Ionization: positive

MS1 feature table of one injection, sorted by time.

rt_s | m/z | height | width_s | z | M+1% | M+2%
663 | 467.105 | 1.0e1 | 5 | - | - | -
664 | 494.321 | 2.2e1 | 3 | - | - | -
664 | 506.253 | 2.0e1 | 9 | - | - | -
664 | 130.968 | 3.5e1 | 15 | - | - | -
664 | 291.207 | 2.6e1 | 5 | - | - | -
664 | 241.889 | 1.6e1 | 4 | - | - | -
665 | 334.251 | 4.5e1 | 3 | - | - | -
665 | 111.521 | 2.5e1 | 12 | - | - | -
665 | 112.517 | 1.6e1 | 8 | - | - | -
665 | 488.252 | 1.5e1 | 6 | - | - | -
665 | 111.981 | 1.2e1 | 10 | - | - | -
666 | 634.210 | 1.9e1 | 4 | - | - | -
667 | 632.197 | 3.3e1 | 5 | - | - | -
667 | 542.324 | 1.6e1 | 7 | - | - | -
667 | 144.982 | 8.1e0 | 4 | - | - | -
667 | 577.270 | 3.1e1 | 11 | - | - | -
667 | 494.324 | 2.7e1 | 4 | - | - | -
667 | 130.971 | 2.3e1 | 4 | - | - | -
668 | 637.199 | 2.7e1 | 5 | - | - | -
668 | 288.630 | 1.4e1 | 4 | - | - | -
668 | 287.630 | 1.6e1 | 4 | - | - | -
669 | 141.962 | 4.8e1 | 23 | - | - | -
669 | 452.247 | 2.8e1 | 5 | - | - | -
669 | 596.310 | 2.7e1 | 13 | - | - | -
669 | 291.201 | 1.8e1 | 11 | - | - | -
669 | 100.016 | 1.0e1 | 3 | - | - | -
670 | 580.289 | 5.1e1 | 4 | - | - | -
670 | 184.991 | 2.5e1 | 6 | - | - | -
670 | 559.188 | 1.5e1 | 6 | - | - | -
670 | 334.161 | 1.4e1 | 3 | - | - | -
671 | 581.287 | 2.4e1 | 7 | - | - | -
672 | 635.197 | 5.1e1 | 5 | - | - | -
672 | 532.345 | 3.0e1 | 3 | - | - | -
672 | 115.967 | 2.5e1 | 10 | - | - | -
672 | 241.885 | 2.5e1 | 3 | - | - | -
672 | 696.420 | 1.4e1 | 3 | - | - | -
673 | 186.963 | 3.8e1 | 4 | - | - | -
673 | 634.208 | 2.0e1 | 3 | - | - | -
674 | 139.989 | 3.4e1 | 17 | - | - | -
674 | 497.312 | 6.1e1 | 14 | - | - | -
674 | 532.356 | 4.1e1 | 9 | - | - | -
674 | 354.275 | 3.8e1 | 7 | - | - | -
674 | 538.306 | 2.8e1 | 7 | - | - | -
674 | 229.055 | 2.0e1 | 4 | - | - | -
674 | 159.976 | 9.1e0 | 4 | - | - | -
675 | 355.289 | 3.5e1 | 6 | - | - | -
675 | 471.143 | 8.1e0 | 5 | - | - | -
675 | 558.179 | 4.2e1 | 5 | - | - | -
675 | 101.068 | 1.0e1 | 3 | - | - | -
676 | 338.278 | 2.0e1 | 4 | - | - | -
676 | 143.956 | 2.0e1 | 6 | - | - | -
676 | 241.883 | 1.7e1 | 4 | - | - | -
676 | 286.117 | 8.1e0 | 5 | - | - | -
676 | 259.208 | 3.9e1 | 16 | - | - | -
676 | 560.379 | 3.3e1 | 10 | - | - | -
676 | 637.204 | 1.7e1 | 6 | - | - | -
676 | 732.286 | 1.4e1 | 3 | - | - | -
676 | 144.984 | 9.5e0 | 4 | - | - | -
677 | 527.233 | 4.7e1 | 7 | - | - | -
677 | 701.368 | 2.5e1 | 9 | - | - | -
677 | 443.181 | 1.2e1 | 3 | - | - | -
677 | 336.270 | 5.0e1 | 4 | - | - | -
677 | 1011.517 | 2.5e1 | 4 | - | - | -
677 | 113.015 | 1.5e1 | 6 | - | - | -
677 | 1075.471 | 1.1e1 | 4 | - | - | -
677 | 473.149 | 1.0e1 | 3 | - | - | -
677 | 499.320 | 1.0e1 | 3 | - | - | -
678 | 128.956 | 2.6e1 | 9 | - | - | -
678 | 696.411 | 2.2e1 | 5 | - | - | -
678 | 561.194 | 4.0e1 | 4 | - | - | -
678 | 186.967 | 3.6e1 | 3 | - | - | -
678 | 354.281 | 3.1e1 | 3 | - | - | -
678 | 1009.515 | 2.2e1 | 6 | - | - | -
678 | 533.207 | 1.4e1 | 5 | - | - | -
678 | 111.987 | 1.1e1 | 4 | - | - | -
678 | 534.223 | 8.1e0 | 5 | - | - | -
679 | 507.270 | 6.0e1 | 10 | - | - | -
679 | 489.254 | 5.0e1 | 4 | - | - | -
679 | 482.330 | 3.3e1 | 9 | - | - | -
679 | 115.963 | 1.7e1 | 3 | - | - | -
679 | 494.314 | 1.6e1 | 7 | - | - | -
679 | 1062.448 | 1.0e1 | 5 | - | - | -
679 | 527.241 | 5.1e1 | 10 | - | - | -
679 | 471.259 | 1.9e1 | 4 | - | - | -
680 | 470.231 | 4.2e1 | 5 | - | - | -
680 | 539.271 | 1.7e1 | 7 | - | - | -
680 | 1010.512 | 1.6e1 | 7 | - | - | -
680 | 984.568 | 2.2e1 | 8 | - | - | -
680 | 141.984 | 1.9e1 | 4 | - | - | -
680 | 569.240 | 1.3e1 | 3 | - | - | -
681 | 460.284 | 3.5e1 | 4 | - | - | -
681 | 128.951 | 2.8e1 | 17 | - | - | -
681 | 560.387 | 2.5e1 | 2 | - | - | -
681 | 291.194 | 1.3e1 | 4 | - | - | -
681 | 111.520 | 2.8e1 | 21 | - | - | -
682 | 596.321 | 2.3e1 | 6 | - | - | -
682 | 275.200 | 2.9e1 | 4 | - | - | -
682 | 567.229 | 1.3e1 | 3 | - | - | -
683 | 287.630 | 2.8e1 | 3 | - | - | -
683 | 569.214 | 1.9e1 | 7 | - | - | -
683 | 535.213 | 1.8e1 | 5 | - | - | -
683 | 560.182 | 1.9e1 | 5 | - | - | -
683 | 955.583 | 1.2e1 | 4 | - | - | -
683 | 241.199 | 9.1e0 | 6 | - | - | -
683 | 578.227 | 8.1e0 | 6 | - | - | -
684 | 481.297 | 2.2e1 | 5 | - | - | -
684 | 526.269 | 2.0e1 | 7 | - | - | -
684 | 527.778 | 1.0e1 | 4 | - | - | -
684 | 635.205 | 5.7e1 | 8 | - | - | -
684 | 633.193 | 4.1e1 | 12 | - | - | -
684 | 412.210 | 3.6e1 | 6 | - | - | -
684 | 637.202 | 3.4e1 | 3 | - | - | -
684 | 184.982 | 2.0e1 | 6 | - | - | -
685 | 632.190 | 3.3e1 | 2 | - | - | -
685 | 287.626 | 3.1e1 | 4 | - | - | -
685 | 620.255 | 1.6e1 | 3 | - | - | -
685 | 633.204 | 5.3e1 | 8 | - | - | -
685 | 130.968 | 2.3e1 | 5 | - | - | -
685 | 241.886 | 1.3e1 | 3 | - | - | -
685 | 113.013 | 1.2e1 | 3 | - | - | -
685 | 169.983 | 8.1e0 | 4 | - | - | -
686 | 992.619 | 2.9e1 | 5 | - | - | -
686 | 596.300 | 2.3e1 | 5 | - | - | -
686 | 564.210 | 1.1e1 | 4 | - | - | -
686 | 355.282 | 2.9e1 | 3 | - | - | -
686 | 334.251 | 2.3e1 | 4 | - | - | -
686 | 269.181 | 1.2e1 | 3 | - | - | -
687 | 112.518 | 1.6e1 | 9 | - | - | -
687 | 278.622 | 1.6e1 | 8 | - | - | -
687 | 601.261 | 1.4e1 | 5 | - | - | -
687 | 542.761 | 1.2e1 | 7 | - | - | -
687 | 566.206 | 1.0e1 | 5 | - | - | -
687 | 635.196 | 5.2e1 | 4 | - | - | -
687 | 619.253 | 3.3e1 | 7 | - | - | -
687 | 637.190 | 2.4e1 | 5 | - | - | -
687 | 573.237 | 2.2e1 | 4 | - | - | -
687 | 111.980 | 1.0e1 | 12 | - | - | -
688 | 186.962 | 4.0e1 | 12 | - | - | -
688 | 288.629 | 2.8e1 | 5 | - | - | -
688 | 1150.536 | 1.0e1 | 3 | - | - | -
688 | 338.279 | 2.8e1 | 7 | - | - | -
688 | 407.193 | 1.2e1 | 6 | - | - | -
689 | 568.237 | 5.3e1 | 7 | - | - | -
689 | 165.987 | 1.0e1 | 4 | - | - | -
689 | 145.963 | 9.1e0 | 12 | - | - | -
690 | 515.313 | 3.6e1 | 3 | - | - | -
690 | 286.123 | 2.6e1 | 10 | - | - | -
690 | 571.255 | 2.2e1 | 6 | - | - | -
690 | 543.275 | 3.4e1 | 6 | - | - | -
690 | 570.250 | 1.9e1 | 5 | - | - | -
690 | 112.964 | 9.3e0 | 5 | - | - | -
691 | 336.260 | 3.9e1 | 5 | - | - | -
691 | 140.996 | 1.7e1 | 12 | - | - | -
691 | 617.248 | 1.4e1 | 7 | - | - | -
691 | 527.233 | 3.2e1 | 3 | - | - | -
691 | 287.628 | 2.7e1 | 8 | - | - | -
691 | 130.964 | 2.0e1 | 5 | - | - | -
692 | 569.234 | 4.4e1 | 4 | - | - | -
692 | 293.211 | 1.5e1 | 5 | - | - | -
692 | 559.172 | 1.7e1 | 3 | - | - | -
692 | 651.224 | 1.6e1 | 5 | - | - | -
692 | 1073.491 | 1.0e1 | 3 | - | - | -
693 | 547.367 | 3.7e1 | 9 | - | - | -
693 | 505.254 | 3.3e1 | 4 | - | - | -
693 | 269.169 | 1.5e1 | 5 | - | - | -
693 | 263.236 | 1.5e1 | 7 | - | - | -
694 | 275.200 | 1.8e1 | 4 | - | - | -
694 | 113.019 | 1.7e1 | 5 | - | - | -
694 | 500.267 | 1.3e1 | 3 | - | - | -
694 | 286.630 | 1.1e1 | 5 | - | - | -
695 | 130.970 | 1.9e1 | 3 | - | - | -
695 | 143.958 | 2.5e1 | 3 | - | - | -
695 | 155.000 | 1.9e1 | 6 | - | - | -
695 | 982.532 | 1.6e1 | 5 | - | - | -
696 | 186.965 | 4.1e1 | 6 | - | - | -
696 | 338.282 | 1.9e1 | 3 | - | - | -
696 | 568.222 | 3.2e1 | 6 | - | - | -
696 | 547.372 | 1.7e1 | 4 | - | - | -
696 | 288.635 | 1.3e1 | 6 | - | - | -
697 | 115.964 | 2.4e1 | 6 | - | - | -
697 | 558.168 | 2.4e1 | 7 | - | - | -
697 | 334.239 | 1.5e1 | 5 | - | - | -
697 | 241.888 | 1.4e1 | 8 | - | - | -
697 | 574.253 | 1.1e1 | 3 | - | - | -
697 | 481.303 | 1.1e1 | 5 | - | - | -
697 | 632.182 | 9.1e0 | 4 | - | - | -
698 | 533.353 | 2.0e1 | 4 | - | - | -
698 | 287.632 | 1.8e1 | 3 | - | - | -
698 | 350.152 | 1.7e1 | 4 | - | - | -
698 | 515.332 | 1.6e1 | 3 | - | - | -
698 | 562.189 | 1.4e1 | 7 | - | - | -
699 | 100.010 | 1.1e1 | 11 | - | - | -
699 | 494.305 | 1.1e1 | 4 | - | - | -
700 | 597.305 | 3.9e1 | 9 | - | - | -
700 | 508.281 | 2.6e1 | 4 | - | - | -
700 | 453.254 | 1.2e1 | 8 | - | - | -
701 | 619.247 | 2.3e1 | 7 | - | - | -
701 | 633.198 | 2.2e1 | 9 | - | - | -
701 | 287.624 | 1.5e1 | 5 | - | - | -
702 | 280.240 | 5.3e1 | 5 | - | - | -
